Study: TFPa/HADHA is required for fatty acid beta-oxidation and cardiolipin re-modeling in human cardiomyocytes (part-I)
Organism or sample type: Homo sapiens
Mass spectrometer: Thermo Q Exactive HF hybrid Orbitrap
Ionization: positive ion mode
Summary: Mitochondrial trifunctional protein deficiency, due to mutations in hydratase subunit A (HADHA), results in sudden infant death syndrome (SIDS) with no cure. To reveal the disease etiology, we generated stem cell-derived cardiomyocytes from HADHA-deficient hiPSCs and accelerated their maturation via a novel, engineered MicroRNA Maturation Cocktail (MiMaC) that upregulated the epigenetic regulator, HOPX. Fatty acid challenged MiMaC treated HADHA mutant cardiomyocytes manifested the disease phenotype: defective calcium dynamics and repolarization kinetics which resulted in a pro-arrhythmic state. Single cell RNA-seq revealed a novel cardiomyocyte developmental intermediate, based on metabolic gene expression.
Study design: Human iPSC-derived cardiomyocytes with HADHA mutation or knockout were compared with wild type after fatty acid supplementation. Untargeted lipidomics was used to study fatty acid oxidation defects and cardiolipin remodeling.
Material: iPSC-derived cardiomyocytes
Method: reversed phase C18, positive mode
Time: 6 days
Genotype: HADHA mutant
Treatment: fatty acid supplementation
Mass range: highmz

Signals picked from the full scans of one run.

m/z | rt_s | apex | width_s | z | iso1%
1480.434 | 552 | 9.4e4 | 9 | - | -
1501.919 | 552 | 6.1e4 | 5 | 2 | 260
1555.402 | 552 | 5.4e4 | 3 | - | -
1504.932 | 552 | 3.1e5 | 7 | - | -
1521.046 | 552 | 2.2e5 | 8 | 1 | 37
1544.411 | 552 | 9.0e4 | 3 | 1 | 55
1569.877 | 552 | 8.2e4 | 5 | - | -
1502.919 | 552 | 7.2e4 | 4 | 2 | 133
1638.874 | 552 | 6.6e4 | 3 | - | -
1513.423 | 552 | 4.7e4 | 3 | 1 | 138
1452.203 | 553 | 3.1e5 | 2 | 1 | 89
1469.235 | 553 | 3.0e5 | 6 | 1 | 95
1474.190 | 553 | 1.9e5 | 6 | 1 | 100
1513.928 | 553 | 1.8e5 | 4 | - | -
1788.235 | 553 | 1.7e5 | 3 | - | -
1576.396 | 553 | 1.6e5 | 11 | - | -
1491.435 | 553 | 1.4e5 | 4 | - | -
1585.924 | 553 | 1.3e5 | 3 | - | -
1469.299 | 553 | 1.3e5 | 5 | - | -
1452.267 | 553 | 1.2e5 | 3 | - | -
1475.074 | 553 | 1.1e5 | 1 | - | -
1522.909 | 553 | 1.1e5 | 4 | - | -
1545.053 | 553 | 9.8e4 | 3 | - | -
1511.059 | 553 | 9.7e4 | 4 | - | -
1572.887 | 553 | 8.8e4 | 4 | - | -
1524.416 | 553 | 8.4e4 | 2 | - | -
1513.084 | 553 | 7.7e4 | 5 | 1 | 88
1528.017 | 553 | 7.3e4 | 4 | - | -
1301.918 | 553 | 4.3e4 | 6 | - | -
1553.116 | 554 | 2.3e5 | 6 | 1 | 86
1789.242 | 554 | 1.9e5 | 3 | 1 | 55
1472.458 | 554 | 9.7e4 | 5 | - | -
1527.094 | 554 | 8.0e4 | 3 | - | -
1486.969 | 554 | 7.6e4 | 3 | - | -
1300.913 | 554 | 7.3e4 | 3 | - | -
1549.906 | 554 | 6.7e4 | 7 | - | -
1525.087 | 554 | 5.9e4 | 5 | 1 | 87
1529.024 | 554 | 5.7e4 | 5 | - | -
1504.444 | 554 | 2.5e5 | 6 | - | -
1484.960 | 554 | 1.7e5 | 5 | 2 | 126
1433.983 | 554 | 1.5e5 | 6 | 1 | 57
1508.049 | 554 | 4.2e4 | 3 | - | -
1570.890 | 554 | 8.8e4 | 2 | - | -
1501.433 | 554 | 8.2e4 | 3 | - | -
1529.925 | 554 | 7.1e4 | 7 | - | -
1486.466 | 555 | 1.3e5 | 8 | - | -
1534.914 | 555 | 9.0e4 | 5 | - | -
1511.425 | 555 | 7.0e4 | 2 | - | -
1490.445 | 555 | 5.3e4 | 5 | - | -
1511.921 | 556 | 3.2e5 | 7 | 1 | 84
1469.185 | 556 | 2.8e5 | 2 | - | -
1452.089 | 556 | 2.6e5 | 2 | 1 | 103
1452.203 | 556 | 2.6e5 | 2 | - | -
1470.122 | 556 | 2.5e5 | 2 | - | -
1453.163 | 556 | 2.5e5 | 4 | - | -
1514.932 | 556 | 2.1e5 | 8 | 2 | 118
1469.127 | 556 | 1.6e5 | 2 | - | -
1516.439 | 556 | 1.4e5 | 3 | - | -
1605.386 | 556 | 9.1e4 | 2 | 2 | 106
1573.393 | 556 | 8.8e4 | 2 | 1 | 102
1552.403 | 556 | 7.6e4 | 2 | - | -
1566.906 | 556 | 7.4e4 | 6 | - | -
1575.900 | 556 | 4.4e5 | 5 | 1 | 112
1546.912 | 556 | 2.4e5 | 3 | 2 | 127
1499.057 | 556 | 2.3e5 | 2 | - | -
1577.399 | 556 | 1.6e5 | 6 | 2 | 240
1544.413 | 556 | 1.6e5 | 2 | 1 | 51
1585.926 | 556 | 1.5e5 | 4 | 1 | 79
1523.415 | 556 | 1.4e5 | 3 | - | -
1544.934 | 556 | 1.2e5 | 2 | - | -
1512.427 | 556 | 1.1e5 | 3 | 2 | 250
1574.894 | 556 | 1.0e5 | 2 | - | -
1591.886 | 556 | 9.8e4 | 4 | - | -
1570.886 | 556 | 9.2e4 | 5 | - | -
1581.906 | 556 | 8.6e4 | 5 | - | -
1607.383 | 556 | 8.3e4 | 5 | - | -
1556.419 | 556 | 7.6e4 | 2 | 2 | 113
1527.920 | 556 | 7.5e4 | 5 | - | -
1435.972 | 556 | 7.0e4 | 4 | - | -
1644.890 | 556 | 7.0e4 | 8 | - | -
1562.885 | 557 | 7.5e4 | 3 | - | -
1564.396 | 557 | 6.0e4 | 3 | 1 | 105
1525.914 | 557 | 3.3e4 | 4 | - | -
1554.903 | 557 | 7.8e4 | 4 | 1 | 132
1645.378 | 557 | 3.9e4 | 5 | 2 | 164
1563.406 | 557 | 3.5e4 | 3 | - | -
1508.959 | 558 | 4.0e5 | 10 | 2 | 121
1633.854 | 558 | 1.6e5 | 7 | 1 | 101
1606.377 | 558 | 8.8e4 | 6 | - | -
1750.354 | 558 | 8.4e4 | 4 | - | -
1606.883 | 558 | 8.2e4 | 5 | 1 | 94
1748.359 | 558 | 7.2e4 | 5 | - | -
1526.919 | 558 | 6.7e4 | 2 | - | -
1649.867 | 558 | 5.4e4 | 4 | - | -
1535.414 | 558 | 5.1e4 | 5 | 1 | 131
1676.843 | 558 | 5.0e4 | 6 | - | -
1575.400 | 558 | 4.6e4 | 4 | - | -
1662.373 | 558 | 4.5e4 | 6 | - | -
1541.442 | 558 | 4.2e4 | 7 | - | -
1652.852 | 558 | 3.7e4 | 5 | - | -
1594.398 | 558 | 3.4e4 | 5 | - | -
1561.430 | 559 | 1.7e5 | 6 | 1 | 39
1559.924 | 559 | 1.4e5 | 7 | 2 | 118
1615.897 | 559 | 1.2e5 | 5 | 1 | 64
1537.939 | 559 | 9.9e4 | 4 | 1 | 76
1528.441 | 559 | 9.5e4 | 7 | 2 | 98
1692.471 | 559 | 9.1e4 | 3 | 1 | 117
1499.470 | 559 | 7.2e4 | 2 | - | -
1692.819 | 559 | 7.1e4 | 5 | 1 | 114
1431.002 | 559 | 7.0e4 | 9 | - | -
1593.885 | 559 | 6.4e4 | 4 | - | -
1604.380 | 559 | 6.1e4 | 6 | 1 | 89
1657.852 | 559 | 6.0e4 | 2 | 1 | 122
1586.396 | 559 | 5.8e4 | 5 | 1 | 129
1580.421 | 559 | 5.8e4 | 4 | 2 | 139
1630.386 | 559 | 5.6e4 | 3 | - | -
1525.428 | 559 | 5.6e4 | 4 | - | -
1609.900 | 559 | 5.5e4 | 2 | - | -
1514.432 | 559 | 5.4e4 | 3 | - | -
1553.408 | 559 | 5.0e4 | 2 | 1 | 74
1677.349 | 559 | 5.0e4 | 3 | 2 | 122
1610.384 | 559 | 4.9e4 | 2 | - | -
1665.853 | 559 | 4.8e4 | 2 | 1 | 86
1567.413 | 559 | 4.8e4 | 5 | 2 | 95
1614.882 | 559 | 4.6e4 | 4 | - | -
1701.844 | 559 | 4.6e4 | 6 | - | -
1596.396 | 559 | 4.5e4 | 5 | 2 | 209
1646.861 | 559 | 4.5e4 | 4 | 1 | 161
1691.470 | 559 | 4.3e4 | 2 | - | -
1689.870 | 559 | 4.2e4 | 2 | - | -
1728.853 | 559 | 3.9e4 | 6 | - | -
1659.364 | 559 | 3.8e4 | 3 | - | -
1630.857 | 559 | 3.6e4 | 4 | - | -
1543.435 | 559 | 3.6e4 | 6 | - | -
1706.479 | 559 | 3.5e4 | 3 | 1 | 146
1573.923 | 559 | 8.5e4 | 3 | 2 | 114
1595.892 | 559 | 8.4e4 | 5 | 1 | 112
1565.903 | 559 | 6.2e4 | 4 | - | -
1643.888 | 559 | 6.1e4 | 5 | - | -
1600.907 | 559 | 6.0e4 | 5 | - | -
1413.978 | 559 | 6.0e4 | 4 | 1 | 98
1616.380 | 559 | 5.8e4 | 2 | 2 | 138
1716.820 | 559 | 5.1e4 | 2 | - | -
1624.381 | 559 | 4.3e4 | 5 | - | -
1635.360 | 559 | 3.9e4 | 7 | 1 | 142
1627.866 | 559 | 3.9e4 | 3 | 2 | 106
1579.127 | 559 | 3.7e4 | 2 | 1 | 83
1736.525 | 559 | 3.5e4 | 3 | 1 | 132
1565.110 | 559 | 3.4e4 | 4 | 1 | 123
1530.949 | 559 | 2.6e5 | 4 | 2 | 143
1458.027 | 559 | 9.7e4 | 6 | - | -
1588.904 | 559 | 9.5e4 | 5 | 2 | 140
1557.419 | 559 | 7.4e4 | 6 | 2 | 109
1541.946 | 559 | 7.3e4 | 6 | 1 | 70
1632.893 | 559 | 6.5e4 | 5 | - | -
1695.821 | 559 | 6.0e4 | 7 | - | -
1587.923 | 559 | 5.5e4 | 6 | - | -
1540.436 | 559 | 4.7e4 | 3 | - | -
1686.871 | 559 | 4.5e4 | 3 | - | -
1675.842 | 559 | 4.0e4 | 6 | - | -
1640.363 | 559 | 3.9e4 | 4 | 2 | 153
1723.830 | 559 | 3.7e4 | 3 | 1 | 70
1805.803 | 559 | 3.3e4 | 6 | - | -
1601.915 | 560 | 2.4e5 | 6 | 1 | 130
1522.477 | 560 | 1.8e5 | 5 | - | -
1659.872 | 560 | 1.3e5 | 6 | 1 | 119
1561.933 | 560 | 1.2e5 | 7 | 1 | 44
1573.439 | 560 | 9.9e4 | 3 | 1 | 99
1603.418 | 560 | 8.3e4 | 6 | - | -
1663.882 | 560 | 8.2e4 | 6 | 1 | 57
1620.389 | 560 | 7.4e4 | 6 | 2 | 115
1631.391 | 560 | 6.0e4 | 3 | 1 | 135
1529.945 | 560 | 5.6e4 | 4 | 2 | 128
1611.933 | 560 | 5.4e4 | 3 | 1 | 85
1647.369 | 560 | 5.3e4 | 4 | 2 | 137
1569.419 | 560 | 5.0e4 | 5 | 1 | 123
1653.843 | 560 | 4.9e4 | 1 | 1 | 113
1702.854 | 560 | 4.4e4 | 5 | - | -
1542.441 | 560 | 4.4e4 | 3 | - | -
1779.792 | 560 | 4.2e4 | 7 | - | -
1751.772 | 560 | 3.9e4 | 7 | - | -
1624.878 | 560 | 3.8e4 | 5 | 1 | 102
1669.889 | 560 | 3.6e4 | 4 | - | -
1707.834 | 560 | 3.4e4 | 6 | - | -
1714.811 | 560 | 3.3e4 | 5 | - | -
1639.875 | 560 | 6.7e4 | 6 | - | -
1649.369 | 560 | 4.9e4 | 5 | 1 | 86
1684.868 | 560 | 3.8e4 | 5 | - | -
1746.836 | 561 | 3.4e4 | 3 | - | -
1573.942 | 561 | 8.3e4 | 5 | - | -
1703.853 | 561 | 4.5e4 | 6 | - | -
1629.384 | 561 | 4.3e4 | 4 | - | -
1540.942 | 561 | 3.9e4 | 7 | - | -
1719.834 | 561 | 7.6e4 | 7 | 1 | 102
1602.419 | 561 | 6.7e4 | 3 | - | -
1633.399 | 561 | 4.8e4 | 6 | - | -
1660.371 | 561 | 4.1e4 | 6 | 1 | 115
1600.404 | 561 | 3.5e4 | 5 | - | -
1523.487 | 561 | 8.5e4 | 5 | - | -
1631.892 | 561 | 5.7e4 | 6 | - | -
